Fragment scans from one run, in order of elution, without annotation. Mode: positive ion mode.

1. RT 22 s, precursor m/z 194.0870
BEGIN PEAKS
77.0337|3.3%
107.0502|100.0%
108.0521|3.9%
108.9623|4.6%
134.1034|9.8%
135.0363|23.0%
135.0435|50.3%
135.0507|24.4%
135.1020|8.9%
136.0461|4.4%
140.9552|3.3%
END PEAKS

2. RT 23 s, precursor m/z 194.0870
BEGIN PEAKS
107.0484|94.1%
107.0572|25.1%
108.0564|11.7%
135.0438|100.0%
137.0771|4.2%
END PEAKS

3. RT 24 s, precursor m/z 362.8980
BEGIN PEAKS
90.9760|100.0%
90.9841|25.6%
158.9652|23.4%
159.9660|2.4%
END PEAKS

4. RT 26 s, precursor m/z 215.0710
BEGIN PEAKS
92.9020|23.9%
113.9423|7.3%
114.0567|6.1%
118.9752|7.9%
120.0495|6.4%
133.9310|6.4%
138.9521|100.0%
156.9644|56.6%
169.0639|5.5%
185.0635|7.0%
198.1055|6.4%
END PEAKS

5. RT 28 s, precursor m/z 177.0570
BEGIN PEAKS
56.0501|5.5%
72.0448|100.0%
72.0513|18.6%
74.0244|6.4%
74.0557|2.0%
84.0441|7.7%
91.0543|56.5%
100.0409|2.1%
104.0502|2.9%
107.0517|3.2%
110.1007|2.5%
117.0653|2.8%
118.0455|4.2%
118.0507|14.4%
119.0541|3.7%
129.0154|3.5%
END PEAKS

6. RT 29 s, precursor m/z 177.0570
BEGIN PEAKS
56.0510|4.9%
72.0446|40.4%
74.0225|2.1%
84.0443|2.4%
91.0550|100.0%
102.0548|6.0%
118.0499|5.5%
119.0509|16.4%
END PEAKS

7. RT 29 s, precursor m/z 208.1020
BEGIN PEAKS
67.9857|5.4%
79.0520|7.4%
79.0626|4.1%
84.9607|100.0%
85.9657|7.2%
93.0423|4.3%
93.0710|4.1%
104.0553|3.7%
104.0648|9.7%
105.0735|38.5%
106.0628|5.2%
106.0738|5.4%
107.0503|95.6%
107.0591|17.4%
108.0529|9.3%
108.0576|8.1%
116.0556|6.8%
120.0181|4.3%
120.9532|10.3%
120.9928|3.9%
121.0266|4.3%
121.9863|4.9%
124.0080|4.5%
124.0812|3.7%
124.0911|4.3%
131.0403|4.1%
131.0501|3.7%
134.0888|5.8%
134.9963|3.9%
149.0156|4.1%
149.0624|47.3%
150.0623|10.7%
163.0438|4.1%
163.0831|6.2%
164.0764|6.2%
165.1224|13.8%
END PEAKS

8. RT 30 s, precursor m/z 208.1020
BEGIN PEAKS
77.0343|3.4%
77.0452|12.0%
84.9615|100.0%
84.9692|18.8%
85.9613|3.4%
94.9939|6.4%
103.0599|11.8%
104.0672|3.4%
104.9544|3.6%
105.0709|8.4%
105.0788|9.4%
106.0742|4.1%
107.0487|31.5%
107.0568|23.3%
107.9977|4.6%
117.9340|3.9%
120.0239|4.5%
120.0687|3.6%
122.0273|3.7%
122.0582|3.2%
122.0699|5.3%
124.0847|3.3%
124.0897|11.2%
135.1008|11.2%
137.0588|3.2%
149.0571|16.3%
149.0692|27.7%
150.0623|7.0%
163.0232|3.2%
192.0981|7.7%
END PEAKS

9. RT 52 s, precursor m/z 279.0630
BEGIN PEAKS
201.0471|100.0%
202.0514|11.8%
END PEAKS

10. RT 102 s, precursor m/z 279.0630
BEGIN PEAKS
173.0543|2.7%
201.0468|100.0%
202.0506|10.0%
END PEAKS

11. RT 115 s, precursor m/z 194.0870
BEGIN PEAKS
77.0427|7.5%
83.9539|4.2%
87.1223|4.2%
107.0475|73.2%
107.0560|19.7%
133.0246|4.6%
134.9926|5.0%
135.0194|12.1%
135.0430|100.0%
135.1151|4.0%
136.0507|13.2%
179.0395|4.2%
END PEAKS

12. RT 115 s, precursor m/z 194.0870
BEGIN PEAKS
68.9370|3.6%
79.0548|10.9%
89.0387|4.0%
107.0464|57.1%
107.0546|22.3%
122.0923|9.3%
135.0431|100.0%
176.1179|5.6%
END PEAKS

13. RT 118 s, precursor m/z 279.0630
BEGIN PEAKS
173.0521|3.1%
201.0467|100.0%
202.0531|12.2%
END PEAKS

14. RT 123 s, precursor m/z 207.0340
BEGIN PEAKS
51.0249|2.5%
81.0435|2.5%
84.9610|100.0%
88.9396|2.5%
94.0624|2.8%
104.9588|2.5%
104.9657|5.3%
105.0385|2.5%
107.0501|9.7%
119.0914|2.8%
120.9578|17.9%
121.0269|9.1%
134.0579|3.6%
138.9673|3.1%
149.0290|20.2%
149.0585|2.7%
150.0627|2.5%
165.1153|3.8%
END PEAKS

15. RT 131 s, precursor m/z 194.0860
BEGIN PEAKS
68.0204|10.8%
77.0393|6.8%
80.0471|5.1%
92.0183|5.1%
107.0462|40.5%
107.0530|55.0%
118.0478|5.9%
118.0634|5.1%
133.0830|8.8%
135.0440|100.0%
136.0460|6.5%
136.0527|6.8%
END PEAKS

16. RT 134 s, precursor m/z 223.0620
BEGIN PEAKS
55.9378|5.1%
84.9767|10.5%
93.9681|5.8%
93.9732|5.4%
93.9888|7.3%
96.9354|10.0%
96.9431|20.0%
97.9463|13.0%
97.9726|100.0%
108.9693|4.9%
109.9676|5.1%
118.9265|14.1%
123.0677|5.7%
124.8989|28.4%
137.9665|38.4%
140.9585|4.9%
141.9254|4.9%
141.9327|7.0%
141.9392|5.7%
146.9404|27.0%
155.0010|5.7%
159.1022|7.6%
177.0740|10.0%
178.0888|5.1%
183.0263|5.7%
204.9425|5.1%
END PEAKS

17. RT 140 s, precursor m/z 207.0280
BEGIN PEAKS
71.0121|2.5%
77.0367|4.9%
79.0547|2.3%
84.9610|100.0%
89.0291|2.2%
90.9031|2.1%
103.0166|3.7%
103.0610|6.4%
104.9566|2.8%
107.0574|2.8%
109.0249|2.1%
120.9456|2.2%
120.9531|13.1%
120.9614|2.2%
121.0296|10.8%
121.9723|2.1%
122.9736|3.2%
124.0643|2.3%
124.9968|3.0%
130.0000|4.5%
131.0556|5.6%
133.0128|2.3%
137.9978|2.1%
138.9595|4.5%
148.9454|2.1%
148.9573|11.0%
149.0183|7.3%
149.0259|6.3%
149.0578|2.4%
162.1200|5.4%
190.0990|2.8%
203.8533|2.1%
END PEAKS

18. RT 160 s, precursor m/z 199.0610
BEGIN PEAKS
60.9872|6.6%
71.9285|4.5%
72.9365|20.1%
72.9427|14.9%
72.9855|9.6%
88.9808|4.9%
89.9423|27.7%
89.9483|13.7%
90.9455|5.9%
96.9594|23.3%
96.9688|14.9%
97.9764|10.1%
106.9935|5.6%
116.9286|8.9%
116.9775|100.0%
117.9320|9.2%
117.9418|4.2%
120.9501|5.4%
122.9466|4.9%
122.9604|7.8%
140.9550|10.1%
145.0809|8.9%
END PEAKS

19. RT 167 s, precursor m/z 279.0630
BEGIN PEAKS
171.0425|2.0%
173.0542|2.0%
201.0463|100.0%
202.0496|10.2%
END PEAKS

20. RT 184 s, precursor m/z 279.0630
BEGIN PEAKS
173.0494|3.4%
201.0462|100.0%
202.0513|10.6%
END PEAKS

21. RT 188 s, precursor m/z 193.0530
BEGIN PEAKS
68.9834|5.4%
70.9915|7.4%
77.0396|6.5%
83.9435|6.5%
83.9525|5.7%
96.9988|19.6%
103.0572|5.7%
106.9772|6.0%
107.0511|88.2%
109.0171|11.3%
112.0318|5.2%
112.0387|9.1%
120.0819|14.2%
120.1510|6.0%
131.0952|5.1%
134.9519|8.8%
135.0438|100.0%
135.0889|5.4%
137.0997|7.9%
END PEAKS

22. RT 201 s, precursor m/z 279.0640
BEGIN PEAKS
201.0470|100.0%
202.0513|12.5%
END PEAKS

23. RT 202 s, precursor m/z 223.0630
BEGIN PEAKS
56.9477|6.1%
95.0616|5.5%
96.9739|6.7%
97.9441|6.7%
97.9686|100.0%
99.9437|6.7%
109.0690|5.5%
112.0066|7.0%
114.9561|6.4%
118.9209|9.5%
119.0421|5.5%
120.9492|11.6%
122.9128|11.0%
122.9496|6.4%
124.8942|6.1%
134.0854|10.1%
137.9577|5.5%
140.9631|17.1%
141.9368|20.5%
149.0303|5.5%
152.9022|8.6%
158.9711|8.9%
164.0216|12.2%
164.1128|12.2%
165.1057|5.8%
166.0500|5.5%
190.9970|5.8%
207.0361|7.0%
221.1109|10.7%
END PEAKS

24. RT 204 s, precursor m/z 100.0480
BEGIN PEAKS
58.0260|24.6%
58.0314|100.0%
59.0387|61.5%
67.0473|26.8%
70.0661|20.1%
END PEAKS

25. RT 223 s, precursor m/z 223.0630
BEGIN PEAKS
93.9756|5.3%
97.9637|23.5%
97.9714|100.0%
100.9308|12.8%
100.9370|21.2%
112.0605|6.9%
113.0616|5.3%
122.9518|20.5%
122.9716|5.3%
123.0295|5.6%
125.0756|6.4%
130.9101|5.1%
137.9638|6.4%
140.9910|6.4%
141.9291|5.1%
147.0898|4.8%
174.0946|6.1%
182.0281|10.4%
208.0856|12.5%
END PEAKS

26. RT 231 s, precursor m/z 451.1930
BEGIN PEAKS
130.0337|51.3%
164.9482|64.1%
178.0943|84.6%
182.0905|46.2%
194.0414|56.4%
277.0801|46.2%
303.1271|53.9%
317.9553|51.3%
322.9938|79.5%
329.0176|56.4%
330.0268|48.7%
346.7841|46.2%
352.8456|46.2%
353.3248|46.2%
364.8096|79.5%
394.2090|100.0%
421.2296|46.2%
443.7430|56.4%
END PEAKS

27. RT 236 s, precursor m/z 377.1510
BEGIN PEAKS
96.9965|56.9%
121.0713|39.6%
135.1220|32.8%
165.0278|48.3%
167.0283|31.0%
183.0692|62.1%
204.8844|31.0%
240.7992|34.5%
246.9935|31.0%
259.1011|32.8%
276.8457|44.8%
278.1005|32.8%
279.2025|31.0%
304.2069|53.4%
331.1754|34.5%
332.1562|67.3%
333.1457|50.0%
336.1905|31.0%
360.2088|31.0%
361.1672|31.0%
363.0853|39.6%
369.2460|100.0%
END PEAKS

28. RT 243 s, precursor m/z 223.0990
BEGIN PEAKS
93.9786|4.4%
96.9364|4.0%
96.9445|9.2%
97.9429|10.2%
97.9676|100.0%
99.9388|12.2%
100.9364|9.6%
107.0851|3.6%
117.0679|4.8%
124.0401|3.6%
137.9590|9.6%
137.9774|7.0%
138.9992|3.6%
140.9031|5.2%
140.9601|5.2%
140.9894|5.0%
141.9306|10.8%
141.9430|4.8%
142.0779|5.2%
167.0673|4.0%
177.0266|8.8%
182.1220|4.8%
187.1053|3.6%
191.0157|3.6%
197.1015|7.6%
END PEAKS

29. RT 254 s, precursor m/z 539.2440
BEGIN PEAKS
159.0386|72.0%
204.9767|80.0%
234.0029|80.0%
265.0965|76.0%
267.9044|84.0%
275.0605|96.0%
287.2028|100.0%
293.0590|72.0%
319.1503|96.0%
347.8649|88.0%
357.0307|84.0%
359.1038|100.0%
360.8592|80.0%
367.0622|80.0%
367.1332|72.0%
368.9806|76.0%
387.0659|72.0%
388.3987|80.0%
388.6623|88.0%
411.8308|84.0%
442.8806|76.0%
462.9698|80.0%
END PEAKS

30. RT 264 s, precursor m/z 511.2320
BEGIN PEAKS
151.0805|55.5%
221.0040|50.0%
235.0934|52.8%
288.9910|100.0%
296.1834|72.2%
306.8290|52.8%
322.9842|88.8%
340.8965|50.0%
344.9364|52.8%
378.1189|52.8%
467.2139|75.0%
469.7537|50.0%
501.7167|50.0%
END PEAKS

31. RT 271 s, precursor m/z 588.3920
BEGIN PEAKS
348.9395|35.7%
357.2006|55.7%
366.9131|94.3%
390.0739|28.6%
398.8217|25.7%
400.9629|25.7%
428.9211|42.9%
444.3712|100.0%
454.7828|30.0%
460.9692|27.1%
462.8969|35.7%
464.8525|28.6%
472.3647|25.7%
503.0573|27.1%
539.8345|32.9%
548.9430|32.9%
559.2732|30.0%
567.3158|40.0%
570.2565|81.5%
END PEAKS

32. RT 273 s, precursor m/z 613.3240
BEGIN PEAKS
285.0020|5.7%
351.1315|5.2%
373.1927|4.6%
468.5326|6.5%
495.7475|5.7%
508.0944|10.3%
569.1514|5.2%
613.3278|100.0%
END PEAKS

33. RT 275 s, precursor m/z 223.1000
BEGIN PEAKS
79.0547|6.0%
91.0532|6.2%
92.9653|5.4%
92.9724|16.8%
94.9435|6.5%
96.9384|5.2%
96.9455|5.4%
97.9473|5.4%
97.9688|100.0%
97.9742|45.9%
98.9338|5.4%
119.0851|4.9%
120.9579|7.6%
122.0701|4.9%
122.9487|4.9%
123.0425|5.4%
131.0806|13.8%
134.0752|8.1%
137.9653|44.3%
138.9687|5.4%
139.0153|4.9%
139.0732|4.9%
140.9565|18.2%
141.9495|4.9%
141.9612|8.4%
142.0457|5.4%
149.1305|6.0%
151.0678|13.0%
159.1160|7.3%
161.0174|5.4%
180.0762|5.7%
195.0945|6.5%
207.0329|5.7%
END PEAKS

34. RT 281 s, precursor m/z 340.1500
BEGIN PEAKS
116.0443|22.8%
120.0588|22.8%
137.9765|27.9%
163.0689|24.0%
186.9279|22.8%
193.0833|24.0%
196.0216|41.8%
210.1279|100.0%
221.1469|25.3%
225.1043|22.8%
225.1432|25.3%
226.2658|25.3%
230.1668|22.8%
234.9143|26.6%
248.1073|22.8%
248.1325|25.3%
252.9995|30.4%
254.0031|27.9%
294.0718|29.1%
295.1217|26.6%
END PEAKS

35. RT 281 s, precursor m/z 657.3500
BEGIN PEAKS
159.0387|15.2%
266.0842|13.6%
342.0932|13.6%
381.0534|22.0%
442.2687|25.0%
444.8899|27.3%
459.1246|16.7%
466.7895|25.8%
470.8165|15.9%
497.8647|13.6%
529.7039|14.4%
541.2565|33.3%
560.1122|15.2%
573.5341|17.4%
603.8773|19.0%
650.0165|15.2%
657.3497|100.0%
END PEAKS

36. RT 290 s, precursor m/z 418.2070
BEGIN PEAKS
99.0809|14.9%
123.0310|18.7%
140.0656|14.9%
140.0719|26.1%
149.0198|15.7%
149.0262|14.9%
159.1170|26.9%
161.0971|20.2%
169.0456|13.4%
173.0869|17.9%
173.1009|18.7%
181.0549|37.3%
190.0558|17.9%
190.0716|17.9%
203.0599|14.2%
207.0610|13.4%
209.1190|100.0%
212.0592|16.4%
237.0446|14.9%
238.0912|13.4%
243.0824|44.8%
289.2102|16.4%
311.0168|15.7%
318.0556|20.9%
331.6858|29.9%
368.0099|17.2%
373.1133|17.2%
376.2120|14.9%
382.1727|13.4%
399.2789|13.4%
403.2208|14.9%
END PEAKS

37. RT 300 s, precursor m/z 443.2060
BEGIN PEAKS
86.0295|18.3%
100.0592|23.1%
115.0583|15.1%
135.0760|14.3%
161.0955|19.1%
168.9404|15.9%
173.1015|20.7%
191.1064|15.9%
209.0896|14.3%
221.0443|14.3%
237.0401|14.3%
243.1371|19.9%
257.1358|19.1%
258.1107|16.7%
258.1256|15.9%
272.0503|15.1%
284.0655|15.1%
292.8848|16.7%
305.2307|15.9%
306.1482|21.5%
331.9798|14.3%
333.1760|20.7%
334.2419|39.0%
335.0389|19.9%
360.9420|19.9%
366.8607|35.0%
401.2079|100.0%
401.2231|17.5%
403.2193|15.9%
425.1939|19.1%
END PEAKS

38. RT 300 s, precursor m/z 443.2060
BEGIN PEAKS
86.0333|23.7%
147.0790|25.0%
161.0941|26.3%
161.1032|44.7%
173.0939|26.3%
180.1090|25.0%
211.0611|26.3%
217.1101|100.0%
227.0733|23.7%
240.9426|29.0%
241.8421|35.5%
258.1162|27.6%
285.9572|23.7%
293.1362|40.8%
312.1064|23.7%
321.8042|56.6%
340.8850|30.3%
341.0713|27.6%
349.1000|31.6%
357.9973|29.0%
362.8438|26.3%
385.9479|26.3%
392.7376|23.7%
401.1982|32.9%
425.1144|27.6%
END PEAKS

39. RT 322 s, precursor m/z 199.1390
BEGIN PEAKS
71.9396|6.8%
72.9340|6.1%
72.9873|11.4%
72.9926|12.9%
73.9501|5.8%
75.9391|5.8%
96.9643|55.9%
107.0836|5.5%
110.9716|6.1%
112.9576|5.5%
113.9672|16.3%
113.9743|8.6%
116.9282|12.9%
116.9782|100.0%
117.0700|8.0%
117.9335|17.8%
119.0486|7.1%
130.0653|6.1%
139.9609|5.5%
155.0673|7.7%
158.0858|6.8%
171.0790|5.8%
172.0742|5.5%
END PEAKS

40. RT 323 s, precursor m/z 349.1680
BEGIN PEAKS
99.0407|32.2%
105.0639|47.5%
117.0646|33.9%
122.0330|49.2%
134.0177|30.5%
159.0408|47.5%
167.0196|44.1%
167.0752|35.6%
174.1304|33.9%
181.0118|30.5%
204.9772|32.2%
215.1075|44.1%
223.0975|33.9%
227.0916|33.9%
231.9167|74.6%
235.1264|40.7%
245.0795|45.8%
250.0681|100.0%
257.9916|39.0%
263.0925|37.3%
267.1352|45.8%
288.7046|33.9%
291.1223|33.9%
331.2056|33.9%
332.2104|76.3%
END PEAKS

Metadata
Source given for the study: cover crops
Preparation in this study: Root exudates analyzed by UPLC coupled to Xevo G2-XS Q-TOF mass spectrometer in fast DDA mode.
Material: root exudate
Dataset: CoverCrop RootExudates LCMS/MS DDA
